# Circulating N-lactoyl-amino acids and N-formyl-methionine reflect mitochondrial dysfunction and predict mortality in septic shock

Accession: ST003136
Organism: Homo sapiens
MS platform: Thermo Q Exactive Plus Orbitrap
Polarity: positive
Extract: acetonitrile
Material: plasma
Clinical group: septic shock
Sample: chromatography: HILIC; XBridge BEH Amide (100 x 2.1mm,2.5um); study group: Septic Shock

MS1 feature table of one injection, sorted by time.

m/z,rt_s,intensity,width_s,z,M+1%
390.105,309,1.8e5,15,-,-
111.092,309,1.7e5,7,-,-
499.132,309,1.7e5,12,-,-
403.141,309,1.6e5,15,-,-
283.116,309,1.4e5,6,-,-
186.076,309,1.3e5,5,-,-
299.139,309,1.3e5,8,-,-
365.105,309,1.3e5,6,-,-
97.040,309,1.2e5,51,-,-
326.109,309,1.1e5,5,-,-
758.568,309,1.1e5,7,-,-
87.044,309,1.1e5,6,-,-
104.053,309,9.4e4,10,-,-
95.049,309,8.4e4,7,-,-
93.045,309,8.3e4,10,-,-
386.146,309,8.0e4,6,-,-
112.076,309,7.9e4,18,-,-
99.066,309,7.8e4,17,-,-
466.197,309,7.6e4,7,-,-
320.103,309,6.2e4,15,-,-
136.076,310,9.2e5,12,1,10
161.092,310,8.3e5,6,-,-
188.128,310,8.0e5,8,1,9
204.134,310,6.8e5,9,-,-
289.089,310,6.7e5,6,-,-
477.150,310,6.4e5,8,1,28
150.058,310,6.4e5,10,-,-
203.045,310,5.1e5,10,-,-
197.053,310,5.0e5,10,-,-
130.050,310,5.0e5,15,-,-
317.056,310,4.8e5,19,-,-
184.072,310,4.3e5,7,-,-
90.055,310,4.2e5,5,-,-
297.071,310,3.9e5,6,-,-
211.077,310,3.9e5,14,-,-
151.070,310,3.7e5,8,1,18
96.044,310,3.7e5,16,-,-
166.086,310,3.6e5,12,-,-
144.065,310,3.6e5,13,-,-
303.112,310,3.5e5,6,-,-
298.114,310,3.2e5,7,-,-
123.044,310,3.1e5,12,-,-
551.183,310,3.1e5,5,-,-
175.071,310,2.9e5,6,-,-
132.102,310,2.8e5,14,-,-
185.092,310,2.6e5,6,-,-
230.113,310,2.6e5,9,-,-
245.082,310,2.6e5,16,-,-
777.861,310,2.6e5,9,-,-
102.045,310,2.2e5,8,-,-
239.106,310,1.8e5,9,-,-
118.083,310,1.8e5,5,-,-
209.063,310,1.7e5,14,-,-
334.093,310,1.6e5,8,-,-
126.055,310,1.4e5,7,-,-
130.077,310,1.3e5,8,-,-
760.583,310,1.3e5,13,-,-
205.097,310,1.2e5,9,-,-
290.076,310,1.2e5,9,-,-
216.098,310,9.7e4,6,-,-
337.142,310,9.6e4,15,-,-
81.033,310,9.2e4,6,-,-
112.050,310,8.3e4,15,-,-
408.179,310,7.5e4,6,-,-
72.044,310,7.2e4,20,-,-
126.091,310,7.0e4,17,-,-
227.102,310,5.8e4,11,-,-
98.035,310,5.6e4,6,-,-
145.049,311,8.3e5,8,1,8
318.131,311,8.2e5,6,-,-
162.076,311,6.4e5,12,-,-
89.042,311,5.2e5,8,-,-
794.887,311,5.1e5,13,-,-
97.028,311,5.0e5,8,-,-
127.039,311,4.9e5,9,-,-
163.060,311,3.5e5,9,-,-
168.096,311,2.6e5,10,-,-
158.045,311,2.5e5,5,-,-
120.081,311,2.3e5,13,-,-
119.049,311,1.8e5,10,-,-
109.029,311,1.7e5,9,-,-
203.113,311,1.5e5,7,-,-
339.038,311,1.4e5,12,-,-
169.080,311,1.3e5,8,-,-
113.034,311,1.2e5,10,-,-
293.086,311,1.1e5,9,-,-
536.180,311,9.3e4,8,-,-
185.103,311,8.5e4,8,-,-
296.096,311,7.4e4,7,-,-
238.074,311,6.9e4,8,-,-
361.139,311,6.4e4,5,-,-
261.011,311,5.9e4,7,-,-
210.078,311,5.0e4,6,-,-
301.118,312,5.4e5,13,-,-
414.053,312,5.2e5,8,1,17
555.053,312,3.6e5,8,-,-
254.088,312,1.2e5,8,-,-
178.071,312,1.2e5,8,-,-
281.113,312,1.2e5,5,-,-
160.060,312,1.2e5,12,-,-
88.039,312,1.0e5,12,-,-
217.082,312,1.0e5,5,-,-
146.980,312,7.1e4,13,-,-
121.040,313,5.3e5,9,-,-
132.065,313,5.0e5,6,-,-
74.060,313,2.3e5,12,-,-
390.165,313,1.8e5,7,-,-
200.044,313,8.9e4,10,-,-
390.137,313,8.7e4,14,-,-
201.030,315,1.0e6,5,-,-
230.096,315,9.1e5,6,1,11
259.005,315,6.2e5,5,-,-
179.048,315,5.9e5,5,-,-
80.948,315,5.3e5,10,-,-
120.065,315,5.2e5,7,-,-
323.100,315,4.0e5,14,1,14
277.090,315,3.9e5,6,-,-
302.969,315,3.0e5,5,-,-
337.064,315,2.2e5,7,-,-
82.945,315,2.1e5,12,-,-
283.140,315,1.9e5,6,-,-
236.113,315,1.7e5,7,-,-
164.092,315,1.5e5,7,-,-
170.056,315,1.5e5,44,-,-
175.119,315,1.4e5,19,-,-
285.116,315,1.3e5,6,-,-
174.069,315,1.1e5,7,-,-
498.085,315,1.1e5,8,-,-
386.124,315,7.3e4,7,-,-
258.118,315,7.3e4,5,-,-
370.063,315,6.7e4,6,-,-
344.134,316,9.3e5,5,1,18
413.141,316,8.3e5,5,1,11
348.128,316,7.2e5,6,1,12
391.101,316,7.1e5,17,1,15
162.112,316,7.0e5,6,-,-
106.086,316,6.6e5,6,-,-
366.116,316,6.2e5,5,-,-
128.071,316,5.9e5,18,-,-
758.194,316,5.4e5,7,1,37
319.099,316,4.7e5,17,-,-
114.066,316,4.3e5,31,-,-
252.077,316,4.2e5,5,-,-
280.090,316,3.9e5,5,-,-
350.154,316,3.7e5,5,-,-
343.063,316,3.5e5,5,-,-
132.077,316,3.5e5,6,-,-
146.092,316,2.9e5,6,-,-
202.082,316,2.3e5,5,-,-
372.136,316,2.3e5,4,-,-
147.113,316,2.2e5,9,-,-
330.123,316,2.1e5,6,-,-
307.026,316,2.0e5,6,-,-
248.976,316,1.9e5,4,-,-
190.107,316,1.8e5,8,-,-
202.068,316,1.8e5,9,-,-
191.103,316,1.7e5,6,-,-
99.055,316,1.7e5,26,-,-
258.108,316,1.4e5,5,-,-
340.112,316,1.3e5,5,-,-
311.146,316,1.2e5,5,-,-
273.065,316,1.0e5,5,-,-
291.106,316,9.4e4,6,-,-
133.097,316,8.8e4,14,-,-
780.175,316,8.7e4,6,-,-
306.030,316,8.4e4,5,-,-
288.087,316,6.8e4,15,-,-
180.069,316,6.5e4,6,-,-
174.112,316,6.2e4,17,-,-
172.097,316,5.5e4,7,-,-
210.073,316,5.5e4,7,-,-
330.098,316,5.3e4,6,-,-
187.108,316,5.2e4,7,-,-
180.102,316,4.9e4,7,-,-
127.050,317,9.5e5,7,-,-
280.139,317,4.2e5,6,-,-
302.121,317,3.4e5,6,-,-
286.159,317,2.1e5,5,-,-
249.084,317,1.4e5,6,-,-
74.024,317,1.3e5,6,-,-
136.062,317,1.1e5,40,-,-
222.079,317,8.4e4,6,-,-
313.046,317,8.2e4,5,-,-
194.102,317,8.1e4,8,-,-
334.138,317,6.1e4,7,-,-
359.110,317,5.6e4,9,-,-
119.086,317,4.9e4,12,-,-
289.071,317,4.6e4,6,-,-
212.999,318,8.1e5,5,-,-
88.076,318,7.5e5,35,-,-
304.157,318,6.3e5,5,-,-
265.104,318,3.5e5,6,-,-
205.118,318,3.3e5,7,-,-
381.027,318,3.2e5,5,-,-
396.039,318,3.2e5,10,-,-
227.139,318,1.1e5,6,-,-
254.026,318,9.6e4,5,-,-
167.107,318,7.7e4,5,-,-
173.069,318,5.7e4,12,-,-
172.079,318,4.5e4,7,-,-
148.043,319,1.0e6,4,-,-
417.197,319,8.0e5,6,-,-
230.186,319,3.6e5,10,1,15
227.128,319,3.1e5,6,-,-
403.009,319,2.4e5,5,-,-
295.129,319,2.3e5,5,-,-
346.222,319,2.1e5,6,-,-
215.139,319,2.1e5,20,-,-
245.138,319,2.0e5,8,-,-
261.101,319,1.6e5,10,-,-
75.055,319,1.6e5,18,-,-
125.071,319,1.4e5,13,-,-
262.165,319,1.3e5,5,-,-
139.098,319,1.3e5,7,-,-
245.161,319,1.2e5,6,-,-
170.092,319,8.8e4,16,-,-
218.059,319,7.2e4,6,-,-
234.981,319,6.0e4,5,-,-
76.076,319,5.7e4,11,-,-
119.084,319,5.6e4,15,-,-
117.066,320,8.7e5,5,1,4
283.094,320,7.5e5,5,-,-
279.047,320,3.9e5,5,-,-
249.037,320,3.9e5,5,-,-
119.073,320,2.9e5,5,-,-
815.816,320,2.0e5,6,-,-
442.206,320,1.9e5,5,-,-
123.078,320,1.7e5,5,-,-
96.922,320,1.6e5,6,-,-
93.065,320,1.5e5,5,-,-
277.096,320,1.2e5,6,-,-
104.992,320,9.4e4,7,-,-
199.001,320,8.8e4,18,-,-
175.144,320,6.7e4,5,-,-
344.207,320,6.4e4,5,-,-
273.108,322,9.0e5,5,-,-
225.046,322,4.4e5,5,-,-
160.108,322,3.9e5,7,-,-
244.947,322,3.5e5,4,-,-
375.098,322,2.0e5,10,-,-
221.042,322,1.4e5,10,-,-
159.076,322,7.8e4,18,-,-
402.098,322,7.5e4,6,-,-
185.998,323,4.8e5,5,-,-
593.009,323,3.7e5,7,1,29
162.899,323,1.8e5,11,-,-
78.956,323,1.8e5,6,-,-
668.919,323,9.9e4,7,-,-
376.787,324,4.2e5,6,-,-
198.053,324,3.0e5,5,-,-
414.743,324,1.4e5,6,-,-
176.011,324,1.3e5,7,-,-
370.753,324,1.2e5,6,-,-
338.832,324,8.9e4,6,-,-
416.741,324,5.5e4,5,-,-
256.982,325,1.1e6,7,1,6
166.951,325,9.4e5,12,-,-
176.867,325,4.6e5,12,-,-
412.764,325,3.8e5,7,-,-
191.982,325,3.7e5,6,-,-
84.911,325,2.9e5,18,-,-
179.982,325,2.8e5,5,-,-
176.882,325,2.6e5,15,-,-
474.764,325,2.5e5,7,-,-
232.073,325,2.0e5,7,-,-
317.003,325,2.0e5,6,-,-
136.957,325,2.0e5,15,-,-
148.940,325,1.7e5,6,-,-
414.762,325,1.7e5,9,-,-
242.079,325,1.6e5,8,-,-
630.964,325,1.6e5,9,-,-
168.949,325,1.5e5,12,-,-
314.844,325,1.0e5,7,-,-
196.961,325,9.7e4,7,-,-
279.110,325,9.6e4,7,-,-
267.110,325,9.4e4,14,-,-
304.061,325,6.8e4,6,-,-
374.809,326,7.5e5,14,-,-
332.817,326,4.9e5,15,-,-
532.806,326,3.6e5,7,-,-
570.761,326,3.6e5,8,-,-
136.949,326,3.1e5,12,-,-
263.002,326,2.5e5,8,-,-
356.855,326,2.3e5,8,-,-
632.758,326,2.1e5,9,-,-
138.932,326,2.0e5,6,-,-
416.894,326,2.0e5,8,-,-
176.864,326,1.7e5,13,-,-
98.925,326,1.7e5,9,-,-
572.741,326,1.6e5,7,-,-
86.909,326,1.5e5,16,-,-
626.747,326,1.3e5,6,-,-
534.785,326,1.3e5,11,-,-
534.804,326,1.2e5,13,-,-
528.770,326,1.2e5,6,-,-
264.927,326,1.1e5,9,-,-
512.738,326,9.2e4,5,-,-
414.897,328,8.2e5,8,-,-
472.785,328,8.1e5,8,-,-
182.058,328,4.8e5,8,-,-
512.874,328,4.5e5,7,-,-
668.736,328,4.2e5,7,-,-
388.860,328,4.0e5,10,-,-
474.783,328,3.4e5,8,-,-
706.694,328,3.3e5,7,1,35
804.671,328,3.3e5,6,-,-
766.713,328,3.3e5,8,-,-
608.717,328,3.2e5,7,-,-
376.824,328,3.1e5,9,-,-
632.782,328,2.9e5,8,-,-
612.809,328,2.9e5,6,-,-
736.713,328,2.9e5,5,-,-
376.806,328,2.8e5,9,-,-
610.715,328,2.7e5,7,-,-
610.850,328,2.5e5,6,-,-
624.748,328,2.5e5,6,-,-
114.893,328,2.3e5,16,-,-
169.961,328,2.2e5,12,-,-
218.993,328,2.1e5,12,-,-
390.858,328,1.9e5,10,-,-
572.760,328,1.9e5,10,-,-
904.647,328,1.8e5,5,-,-
806.649,328,1.8e5,6,-,-
276.867,328,1.8e5,8,-,-
768.714,328,1.8e5,8,-,-
670.757,328,1.7e5,6,-,-
315.878,328,1.7e5,9,-,-
351.996,328,1.7e5,6,-,-
514.872,328,1.7e5,6,-,-
362.904,328,1.7e5,7,-,-
686.727,328,1.6e5,6,-,-
715.748,328,1.5e5,5,-,-
784.703,328,1.4e5,5,-,-
516.830,328,1.4e5,8,-,-
835.684,328,1.3e5,5,-,-
552.809,328,1.2e5,5,-,-
456.790,328,1.1e5,6,-,-
534.823,328,1.1e5,5,-,-
358.813,328,1.1e5,9,-,-
212.956,328,1.1e5,7,-,-
276.907,328,9.6e4,14,-,-
182.888,328,9.1e4,12,-,-
449.972,328,9.1e4,5,-,-
164.935,328,6.6e4,13,-,-
486.837,329,1.1e6,8,1,10
220.901,329,1.0e6,10,-,-
530.826,329,9.6e5,8,1,13
112.896,329,9.5e5,14,-,-
532.844,329,8.8e5,7,1,15
822.778,329,7.8e5,6,-,-
862.713,329,7.5e5,6,1,29
630.822,329,7.5e5,6,1,15
434.867,329,7.3e5,7,-,-
584.814,329,7.3e5,6,-,-
194.905,329,6.1e5,12,-,-
630.781,329,5.0e5,8,-,-
77.927,329,4.7e5,13,-,-
960.690,329,4.6e5,6,-,-
824.777,329,4.5e5,6,-,-
428.795,329,4.5e5,8,-,-
962.683,329,3.9e5,6,-,-
121.923,329,3.8e5,13,-,-
294.879,329,3.6e5,8,-,-
586.812,329,3.4e5,6,-,-
336.871,329,3.4e5,9,-,-
109.917,329,3.3e5,12,-,-
687.726,329,3.2e5,5,-,-
514.832,329,3.0e5,6,-,-
308.849,329,2.8e5,6,-,-
416.855,329,2.8e5,7,-,-
920.755,329,2.8e5,6,-,-
222.899,329,2.6e5,10,-,-
728.801,329,2.5e5,5,-,-
474.802,329,2.4e5,7,-,-
670.736,329,2.4e5,7,-,-
638.735,329,2.2e5,6,-,-
716.746,329,2.2e5,6,-,-
618.768,329,2.1e5,6,-,-
717.742,329,2.1e5,5,-,-
432.851,329,2.1e5,8,-,-
637.738,329,2.1e5,5,-,-
922.752,329,1.9e5,5,-,-
526.771,329,1.8e5,8,-,-
866.707,329,1.8e5,6,-,-
236.903,329,1.8e5,9,-,-
510.741,329,1.6e5,14,-,-
722.725,329,1.5e5,6,-,-
454.832,329,1.5e5,9,-,-
310.847,329,1.5e5,9,-,-
617.771,329,1.5e5,5,-,-
123.920,329,1.4e5,14,-,-
83.222,329,1.4e5,7,-,-
614.807,329,1.2e5,5,-,-
79.990,329,1.2e5,15,-,-
619.763,329,1.2e5,6,-,-
612.849,329,1.2e5,5,-,-
572.780,329,1.1e5,12,-,-
634.760,329,1.1e5,6,-,-
650.784,329,1.0e5,6,-,-
121.916,329,1.0e5,10,-,-
